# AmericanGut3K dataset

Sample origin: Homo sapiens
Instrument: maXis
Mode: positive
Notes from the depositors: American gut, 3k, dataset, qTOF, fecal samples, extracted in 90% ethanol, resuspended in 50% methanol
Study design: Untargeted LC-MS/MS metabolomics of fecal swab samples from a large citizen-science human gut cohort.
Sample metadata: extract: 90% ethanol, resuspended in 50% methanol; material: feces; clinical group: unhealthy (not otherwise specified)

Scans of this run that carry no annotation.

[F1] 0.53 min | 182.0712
mz;Int.
95.0522;51
97.9660;19
115.9759;23
119.0009;18
119.0493;223
120.0528;21
123.0181;25
123.0433;201
136.0759;958
137.0797;72
141.9577;32
147.0450;74
159.9670;74
165.0535;999

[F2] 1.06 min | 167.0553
mz;Int.
84.9600;99
103.0552;48
107.0510;21
120.0801;999
121.0824;137
123.0676;15
124.0509;28
125.9861;23
131.0493;35
132.0528;18
143.9944;16
149.0609;24
162.0085;16
167.0556;117

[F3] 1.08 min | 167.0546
mz;Int.
84.9593;177
102.9681;27
107.0496;29
110.0357;39
120.0559;31
120.0809;999
121.0857;117
124.0511;27
124.0937;38
125.9850;53
139.9835;32
149.0479;30
149.0588;38
167.0562;404

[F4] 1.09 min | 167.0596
mz;Int.
84.9603;321
102.9683;91
107.0524;91
117.0455;60
120.0802;999
120.9682;81
121.0782;81
124.0550;67
124.0855;56
125.9844;223
130.9617;60
136.0190;56
138.9887;74
162.0073;98

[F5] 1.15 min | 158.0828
mz;Int.
96.9605;79
101.0062;116
106.9909;293
114.9695;162
116.0753;82
116.9747;122
122.0231;101
123.0464;82
125.0023;168
128.9467;89
139.8240;104
142.9868;79
146.0417;82
158.0814;999

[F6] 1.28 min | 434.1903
mz;Int.
120.9977;70
127.0885;152
168.9835;62
249.0675;76
267.1128;95
285.9442;59
337.1397;84
354.1457;67
357.1477;62
375.3220;62
381.4103;109
409.0106;62
409.8427;76
434.1885;999

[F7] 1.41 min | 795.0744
mz;Int.
174.0514;175
195.0176;127
223.1286;72
415.0214;81
422.0976;72
436.9021;78
461.4325;87
549.3341;72
564.0551;109
583.1470;72
588.1304;81
602.3177;106
644.0091;999
645.0189;305

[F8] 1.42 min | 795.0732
mz;Int.
171.0530;81
171.0997;141
174.0528;215
193.0422;81
435.0510;99
446.4742;90
501.4651;114
539.9956;111
607.3456;96
623.0790;111
644.0044;999
645.0172;170
645.2309;81
693.5628;84

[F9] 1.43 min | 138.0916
mz;Int.
125.9623;51
138.0927;999

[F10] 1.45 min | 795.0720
mz;Int.
229.0683;73
241.0370;58
242.0998;61
284.1118;90
482.5525;93
533.5089;75
535.0416;90
566.0592;67
581.1154;75
588.5910;61
644.0107;999
645.0088;296
692.0313;78
747.9479;105

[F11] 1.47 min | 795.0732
mz;Int.
174.0532;132
343.9211;54
401.9481;56
503.5074;75
514.1906;64
518.0236;83
519.7402;75
538.0224;72
558.5230;67
580.6571;86
644.0061;999
645.0139;274
706.8542;56
792.2659;64

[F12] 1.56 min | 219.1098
mz;Int.
90.0559;999
98.0281;98
98.9813;95
103.0763;280
116.0337;201
116.0855;79
124.0791;222
139.0802;92
160.1084;135
184.0961;386
184.7874;85
202.1054;486
217.1037;383
219.1105;653

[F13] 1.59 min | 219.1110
mz;Int.
87.0788;202
90.0534;530
95.0197;125
130.0512;101
142.0924;186
165.0451;109
166.0872;117
177.0092;133
184.0916;198
187.9308;129
202.1028;425
209.0672;166
217.1059;546
219.1094;999

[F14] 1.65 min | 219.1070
mz;Int.
90.0542;99
91.9586;99
98.0256;74
98.0945;117
100.0751;160
124.0729;138
140.1057;108
152.9240;121
172.9514;125
191.9389;147
193.0739;117
196.9356;108
201.0413;91
217.1039;999

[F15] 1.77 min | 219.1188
mz;Int.
86.0940;148
131.0276;90
183.0676;90
189.8432;94
193.0586;143
193.9843;72
194.9410;99
196.9152;121
217.1056;999

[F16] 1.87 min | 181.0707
mz;Int.
111.9667;75
115.9750;29
120.0461;42
124.0809;37
125.9652;40
129.9789;33
137.0181;48
138.0672;48
141.9566;141
158.9727;49
159.9698;194
171.1031;77
181.0721;999

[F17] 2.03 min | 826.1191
mz;Int.
188.0707;246
191.9617;64
203.0633;53
205.0955;217
245.9423;60
269.9237;44
296.8639;50
348.0041;48
391.0434;54
477.0770;48
537.8273;41
622.0273;999
623.0357;94
701.9837;45

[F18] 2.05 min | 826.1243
mz;Int.
146.0561;183
188.0672;213
205.0947;463
206.0974;226
245.9352;73
249.0662;62
430.9223;67
455.7584;105
539.0930;65
540.0079;174
568.4622;67
621.9056;67
622.0282;999
623.0272;295

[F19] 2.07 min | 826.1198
mz;Int.
147.0625;67
188.0696;343
205.0974;277
290.9388;54
457.9820;43
483.5434;41
540.0023;54
621.8942;50
622.0281;999
623.0261;67
624.0475;43
696.3512;53
719.0658;43
824.0214;44

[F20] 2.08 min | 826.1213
mz;Int.
170.0581;75
188.0648;76
189.0746;78
205.1018;218
206.1005;128
274.9377;52
374.0266;48
428.0177;49
540.0074;94
543.0274;51
558.0241;54
622.0277;999
623.0297;173
746.5936;55

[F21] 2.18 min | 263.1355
mz;Int.
134.9470;25
162.0966;17
164.0729;15
167.9074;20
171.0145;22
201.1012;17
202.1158;28
221.0750;22
222.8054;23
232.7910;17
244.0301;15
261.0948;38
261.1295;999
263.1364;327

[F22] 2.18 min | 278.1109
mz;Int.
114.0709;118
116.0693;104
135.0452;123
147.0330;166
148.0371;95
157.0809;128
181.1041;118
216.1028;114
233.0744;118
233.1249;185
259.0776;133
260.0937;156
264.9162;109
276.1138;999

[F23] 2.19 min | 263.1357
mz;Int.
261.1307;999
263.1356;285

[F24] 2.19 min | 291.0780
mz;Int.
103.0448;91
138.1239;107
163.0258;97
171.0213;91
177.0484;116
205.0219;110
219.0309;217
221.0695;129
226.1168;107
237.1930;85
248.0420;101
265.1029;236
289.0915;999
289.1832;85

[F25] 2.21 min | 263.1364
mz;Int.
202.0860;10
239.1462;18
261.0695;10
261.1308;999
263.1351;390

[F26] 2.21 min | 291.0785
mz;Int.
123.1119;102
133.0190;67
177.0452;231
203.0651;100
207.0474;117
226.0921;83
231.0869;102
233.0645;74
249.0247;95
249.0424;98
273.0674;64
289.0906;999
289.1273;86
291.0822;601

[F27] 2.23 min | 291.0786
mz;Int.
130.0870;56
133.0769;40
172.0761;41
177.0408;50
194.1157;68
207.0549;48
233.0563;45
233.0896;71
251.0861;50
262.9600;54
265.1080;78
279.1158;43
289.0886;999
291.0821;512

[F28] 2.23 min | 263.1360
mz;Int.
93.0712;21
101.9821;17
111.0640;20
112.9745;23
139.0542;29
149.0333;16
204.0647;23
204.1034;19
218.1121;18
227.1326;23
260.8647;25
261.0840;28
261.1307;999
263.1375;251

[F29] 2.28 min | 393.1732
mz;Int.
84.0800;82
85.0826;77
151.0379;64
155.0708;90
167.0816;77
176.1086;64
182.0802;72
190.8925;80
219.1538;72
222.1537;85
233.1190;64
290.1724;64
350.1246;67
393.1754;999

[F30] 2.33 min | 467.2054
mz;Int.
151.0401;73
195.0588;136
196.0437;71
222.9701;73
244.9276;60
265.2221;117
274.1061;67
291.1260;58
303.1477;58
305.1605;162
422.0876;60
465.1351;475
465.3121;67
467.2112;999

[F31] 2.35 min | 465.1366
mz;Int.
86.0966;31
227.0155;30
243.1179;41
281.0550;31
283.1730;45
284.1951;47
305.1566;47
346.0828;36
395.3953;39
403.0375;42
434.0055;43
434.4969;35
439.0901;32
465.1360;999

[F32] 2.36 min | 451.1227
mz;Int.
111.0500;61
156.0781;71
184.0024;59
189.0830;59
195.1022;59
253.1646;64
263.7780;63
283.0385;77
331.1744;120
332.1750;55
418.4977;54
431.1364;59
449.1436;95
451.1236;999

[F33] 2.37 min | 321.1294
mz;Int.
116.9664;59
132.0896;93
177.0947;87
179.1128;63
180.0423;71
195.1377;57
232.7863;71
245.0950;103
261.1324;81
275.1244;67
277.0959;65
303.1562;107
319.1357;875
321.1303;999

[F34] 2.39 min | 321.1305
mz;Int.
261.1321;71
262.1349;12
319.1355;999
321.1308;177

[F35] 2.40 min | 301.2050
mz;Int.
89.0590;309
90.0636;16
107.0682;14
133.0853;286
134.0886;13
161.0648;11
177.1117;151
195.1222;27
221.1392;14
239.1482;29
283.1752;999
284.1785;140
285.1801;19

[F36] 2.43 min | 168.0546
mz;Int.
84.9588;112
100.9902;49
113.0336;80
116.9846;74
117.0374;80
123.0886;78
126.0400;68
133.0534;63
139.0551;89
139.1121;95
140.9492;51
155.0205;74
158.9953;68
168.0540;999

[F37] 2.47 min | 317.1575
mz;Int.
86.0949;150
131.0722;173
136.0634;196
144.1706;254
158.9751;202
173.1274;225
202.1070;167
214.0855;191
249.8776;219
256.1227;156
259.1149;335
266.8463;162
287.0581;196
317.1601;999

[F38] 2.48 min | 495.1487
mz;Int.
150.0855;36
195.0623;47
195.0876;48
224.0385;47
239.0943;38
241.1410;39
308.0155;38
340.9947;37
375.2036;110
393.0933;60
407.1058;45
436.0399;37
480.2378;34
495.1487;999

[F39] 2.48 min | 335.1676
mz;Int.
99.9856;61
130.0634;113
132.0803;65
157.0659;55
187.0816;61
203.0813;57
219.1454;83
234.1226;69
277.1108;55
288.1155;57
298.1305;83
303.1435;196
316.1330;101
335.1660;999

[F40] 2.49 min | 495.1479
mz;Int.
173.0240;34
220.0640;34
287.0673;40
323.1214;55
333.1394;33
339.2097;52
351.1584;39
367.2350;37
375.1995;45
395.2013;38
478.2089;42
493.1683;157
493.2263;66
495.1476;999

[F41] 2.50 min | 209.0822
mz;Int.
84.0816;135
107.0501;101
123.0428;189
143.9904;95
147.0476;123
149.0594;999
150.0630;243
163.0780;195
165.0883;95
168.0746;95
175.1002;113
191.0681;356
202.9740;101
209.0818;826

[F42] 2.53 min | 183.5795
mz;Int.
97.9686;98
100.9921;74
119.0016;38
124.9905;50
126.0442;243
131.9182;36
139.0519;115
145.0168;97
148.0571;175
149.0570;63
159.9665;128
161.0648;999
163.0280;148
181.0361;49

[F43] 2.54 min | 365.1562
mz;Int.
305.1581;107
306.1648;14
307.1621;11
363.1620;999
365.1570;301

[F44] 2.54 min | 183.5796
mz;Int.
104.9894;34
105.0724;35
113.0341;35
117.0360;34
118.9978;34
126.0431;148
139.0524;385
145.0162;147
148.0581;122
152.0578;54
161.0654;999
162.0663;48
163.0302;142
181.0393;75

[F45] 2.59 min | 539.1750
mz;Int.
211.0659;33
299.0473;40
372.1020;35
389.2467;37
419.2220;122
426.1854;36
438.2332;36
439.2378;40
440.2328;63
441.2510;34
443.5182;34
525.2200;35
537.1554;42
539.1750;999

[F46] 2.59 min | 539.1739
mz;Int.
131.0891;30
134.9393;33
150.0410;31
260.9761;38
296.1022;33
301.2025;50
353.2066;32
358.2054;40
375.2025;37
419.2296;164
439.2510;32
475.3465;41
537.2043;38
539.1740;999

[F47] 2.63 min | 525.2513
mz;Int.
97.1009;39
135.0204;59
244.1163;43
255.0616;61
279.0946;37
345.2419;40
361.1564;37
393.2125;128
438.1295;38
438.2326;45
441.1256;43
505.2583;79
523.2513;39
525.2505;999

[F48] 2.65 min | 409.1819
mz;Int.
180.0260;15
196.1402;12
205.0947;19
213.0826;23
277.1036;16
321.1202;18
343.2233;12
349.1820;100
350.1891;28
351.1927;16
404.0491;14
407.1888;752
407.2358;21
409.1840;999

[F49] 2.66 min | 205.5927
mz;Int.
100.9919;33
126.0415;118
129.9751;31
139.0504;209
143.0031;36
145.0190;176
148.0562;51
161.0652;866
162.0675;42
163.0289;140
165.0252;54
181.0384;46
183.0772;999
189.0435;196

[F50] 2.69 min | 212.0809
mz;Int.
117.0388;35
126.0464;84
133.0643;77
139.0511;125
147.0365;60
148.0574;67
152.0594;36
155.1036;46
161.0652;373
175.0764;39
183.0754;202
207.0584;78
209.0719;34
212.0813;999

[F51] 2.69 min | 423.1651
mz;Int.
189.0390;18
195.0474;19
203.9731;17
207.0558;25
233.0702;18
277.0946;32
305.1504;25
363.1658;132
364.1595;20
365.1474;17
366.1445;20
421.0925;23
421.1677;999
423.1607;921

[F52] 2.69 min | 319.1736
mz;Int.
86.0952;62
154.1247;62
185.0664;75
205.0909;66
230.0794;72
233.9850;96
235.7488;62
237.1587;64
257.0655;60
261.0214;102
310.1839;94
317.0750;83
317.1087;117
319.1742;999

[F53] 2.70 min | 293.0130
mz;Int.
110.0979;82
132.0803;64
150.0633;93
182.9937;61
210.0526;82
211.0881;70
216.1458;61
237.1571;76
265.0198;73
267.0138;61
268.9270;61
271.0367;117
291.1709;76
293.0145;999

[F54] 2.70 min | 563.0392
mz;Int.
141.0672;23
156.0099;17
271.0299;80
293.0131;999
293.1003;51
294.0204;122
295.0170;54
311.0332;32
313.0103;30
415.2596;54
481.2612;135
482.2598;45
483.2810;20
560.2448;26

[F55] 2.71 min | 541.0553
mz;Int.
108.0438;11
116.0297;15
133.0944;12
156.0113;486
157.0130;55
177.9734;14
271.0317;999
272.0355;114
273.0316;87
274.0373;17
293.0238;10
502.1603;10
510.8932;10
538.2405;19

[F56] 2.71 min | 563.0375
mz;Int.
133.0864;49
161.0881;21
271.0278;55
292.9632;27
293.0142;999
293.1017;26
293.1199;30
294.0175;147
294.1056;22
295.0092;112
296.0126;33
311.0202;24
415.2544;45
481.2631;115

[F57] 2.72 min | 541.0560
mz;Int.
92.0497;22
108.0448;26
116.0257;13
156.0111;506
157.0152;49
158.0064;16
181.0890;12
271.0309;999
271.1332;16
272.0349;113
273.0278;56
274.0410;15
539.2443;11

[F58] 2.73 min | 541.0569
mz;Int.
108.0446;57
116.0222;53
133.0897;35
156.0111;405
157.0159;95
220.0555;37
264.1660;42
271.0309;999
272.0304;117
273.0292;176
437.2352;39
479.2513;56
538.2559;72
539.0387;38

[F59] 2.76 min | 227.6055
mz;Int.
91.0255;63
139.0507;199
145.0174;265
149.0972;70
161.0666;525
163.0292;343
174.0715;114
181.0356;112
183.0773;415
189.0423;405
191.1079;100
205.0920;999
207.0539;188
209.1149;64

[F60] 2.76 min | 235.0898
mz;Int.
137.0340;146
138.0316;128
138.0530;86
146.0357;115
147.0378;630
160.0471;387
160.9854;139
182.0586;280
183.0772;125
190.0690;86
204.0674;157
205.0168;180
213.0742;285
235.0893;999

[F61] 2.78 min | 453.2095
mz;Int.
393.2100;118
394.2132;28
451.2147;999
453.2111;211

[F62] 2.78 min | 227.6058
mz;Int.
139.0506;276
145.0155;175
145.1016;62
148.0561;89
161.0641;446
163.0287;136
180.1001;80
183.0773;432
189.0438;146
196.0822;69
205.0914;999
207.0556;173
208.0563;67
209.1248;69

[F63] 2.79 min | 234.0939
mz;Int.
112.0152;36
115.0033;44
116.9647;44
126.0434;57
146.0384;57
159.0487;57
161.0651;73
174.0680;53
179.0054;43
183.0805;90
189.0601;39
196.0887;48
205.0905;160
234.0940;999

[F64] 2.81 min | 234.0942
mz;Int.
138.0332;221
139.0549;120
145.0136;139
152.0614;101
161.0576;91
168.0568;189
183.0755;95
190.0512;117
192.9462;104
205.0913;372
207.0574;280
210.9417;101
212.0881;110
234.0936;999

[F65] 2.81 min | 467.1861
mz;Int.
86.0963;26
197.0846;16
227.1445;16
233.0689;37
241.2861;25
307.0955;16
345.0184;18
345.1276;18
349.2285;23
350.1839;22
361.1441;17
407.1884;128
465.1951;999
467.1874;344

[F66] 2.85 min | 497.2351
mz;Int.
157.0988;7
161.0596;6
233.0685;8
234.0562;6
238.0624;5
249.1176;14
270.1358;6
391.1005;7
427.7365;6
459.2706;6
481.2676;6
494.9421;7
495.2444;42
497.2357;999

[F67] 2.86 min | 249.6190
mz;Int.
89.0606;54
139.0519;106
145.0169;189
161.0647;343
163.0292;299
174.0721;106
183.0792;309
189.0429;330
196.0866;107
205.0905;464
207.0534;527
227.1035;999
228.1078;75
233.0703;338

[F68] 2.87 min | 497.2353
mz;Int.
393.2122;14
437.2370;149
438.2381;22
439.2198;12
495.2406;936
497.2367;999

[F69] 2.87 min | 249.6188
mz;Int.
139.0510;135
145.0178;268
152.0605;107
161.0651;363
163.0283;223
174.0710;117
183.0772;336
189.0425;351
196.0850;141
205.0918;513
207.0554;375
218.1010;93
227.1049;999
233.0697;439

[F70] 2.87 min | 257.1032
mz;Int.
89.0594;127
138.0327;115
146.0404;93
147.0358;527
160.0460;310
176.9879;95
182.0594;475
203.0728;95
204.0741;397
205.0121;190
205.0918;122
235.0875;192
249.0390;125
257.1065;999

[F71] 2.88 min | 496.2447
mz;Int.
437.2372;450
438.2401;71
496.2443;999

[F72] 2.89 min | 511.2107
mz;Int.
133.0585;30
207.0519;35
233.0748;48
249.1154;29
263.0547;31
305.0340;31
314.1006;26
323.6517;26
382.1422;26
400.1006;26
508.3241;30
509.1767;33
509.2182;120
511.2101;999

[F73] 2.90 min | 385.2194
mz;Int.
86.0952;279
132.1012;203
133.0864;168
140.1247;151
168.1114;154
239.0623;131
245.1782;189
254.1241;189
254.1828;273
255.1190;125
279.0630;125
325.1830;706
342.2133;154
385.2238;999

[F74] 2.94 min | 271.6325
mz;Int.
89.0585;113
139.0532;122
145.0174;234
161.0652;312
163.0287;267
183.0779;185
189.0444;314
196.0867;157
205.0925;227
207.0544;359
227.1048;501
233.0701;609
249.1175;999
251.0787;281

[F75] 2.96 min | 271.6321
mz;Int.
145.0168;175
161.0666;280
163.0275;159
174.0722;150
183.0786;137
189.0424;310
196.0843;114
205.0908;188
207.0529;266
218.0977;110
227.1005;228
233.0691;340
249.1171;999
251.0812;308

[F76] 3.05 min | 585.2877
mz;Int.
525.2893;149
526.2878;32
583.2933;999
585.2893;437

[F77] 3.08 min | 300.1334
mz;Int.
89.0590;113
107.0485;213
108.9965;98
155.0518;98
183.0735;128
193.0510;149
194.9935;90
197.0820;92
207.0550;141
234.0919;90
236.0699;103
251.0793;92
269.1133;95
300.1311;999

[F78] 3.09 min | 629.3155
mz;Int.
315.1520;15
317.1553;14
322.1357;10
434.1360;9
485.1741;8
532.2321;7
569.7681;8
573.7227;8
622.2693;9
626.2881;8
626.8433;9
627.2395;7
627.3191;29
629.3136;999

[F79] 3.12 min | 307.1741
mz;Int.
89.0590;999
107.0863;64
122.0642;92
133.0853;536
134.0887;188
139.0795;69
144.0789;396
166.0916;476
177.1103;330
178.1154;136
221.1361;191
222.1572;60
287.1471;87
305.1628;72

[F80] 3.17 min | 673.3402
mz;Int.
106.0278;6
185.1056;8
196.1346;10
230.1088;6
281.0058;7
319.1381;6
343.1724;8
415.2572;6
542.1199;6
556.3547;11
565.1774;8
670.3253;9
671.3400;29
673.3407;999

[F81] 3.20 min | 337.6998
mz;Int.
89.0590;999
133.0846;642
144.0770;649
166.0900;619
177.1128;235
188.1037;492
210.1156;301
218.1021;243
233.0714;435
251.0779;221
277.0948;210
293.1439;260
315.1551;226
329.1888;312

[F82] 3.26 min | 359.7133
mz;Int.
89.0594;999
133.0867;673
144.0782;474
166.0897;611
177.1136;263
188.1029;392
189.0416;108
196.0857;94
207.0571;103
210.1163;415
232.1292;109
337.1713;138
351.2013;536
351.7051;149

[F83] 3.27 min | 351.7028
mz;Int.
87.0447;101
89.0594;842
122.0250;114
133.0851;999
144.0790;385
147.0490;99
166.0913;526
177.1156;107
178.1154;87
188.1031;350
210.1174;242
221.1365;107
255.1472;99
329.6885;96

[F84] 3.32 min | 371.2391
mz;Int.
87.0430;82
89.0591;999
102.0685;86
124.0817;121
133.0853;743
134.0896;74
144.0776;170
146.0938;180
155.0992;179
166.0899;126
177.1122;443
188.1027;93
199.1268;140
221.1386;163

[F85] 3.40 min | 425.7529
mz;Int.
89.0595;999
133.0852;975
144.0777;360
166.0891;429
177.1132;501
188.1039;435
210.1168;492
221.1399;178
232.1286;325
254.1443;244
276.1594;164
406.2486;296
417.2407;796
417.7430;370

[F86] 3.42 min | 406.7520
mz;Int.
80.0541;153
87.0419;72
89.0594;841
102.0671;157
124.0808;157
133.0852;999
134.0909;102
146.0948;50
155.0984;228
175.0957;63
177.1127;520
199.1259;251
221.1405;153
243.1530;81

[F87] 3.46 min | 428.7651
mz;Int.
80.0542;94
89.0592;985
102.0664;167
124.0810;338
131.0687;79
133.0851;999
134.0850;82
146.0928;135
155.0977;330
164.1029;108
177.1138;606
199.1261;179
221.1350;150
299.0928;379

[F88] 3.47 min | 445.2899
mz;Int.
80.0551;109
87.0430;170
89.0588;796
103.0390;337
133.0865;999
155.0961;121
166.0913;272
177.1144;275
188.1031;222
210.1168;151
221.1407;297
232.1322;102
439.2538;381
443.2393;205

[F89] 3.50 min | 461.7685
mz;Int.
89.0595;999
102.0672;62
133.0849;857
134.0890;123
144.0778;185
155.1017;122
166.0897;370
177.1137;464
188.1035;304
199.1236;70
210.1158;202
221.1384;184
232.1327;108
243.1538;63

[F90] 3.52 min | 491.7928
mz;Int.
89.0586;874
133.0853;999
144.0771;189
166.0912;453
177.1116;439
188.1048;562
210.1174;342
221.1434;131
232.1287;319
254.1435;424
276.1603;129
480.8050;170
483.2802;865
483.7827;349

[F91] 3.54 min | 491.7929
mz;Int.
89.0593;999
133.0852;855
144.0780;251
166.0914;248
177.1125;420
188.1034;313
221.1363;122
232.1289;376
243.1510;124
472.2919;131
480.8062;250
483.2797;683
483.7821;438
484.2836;120
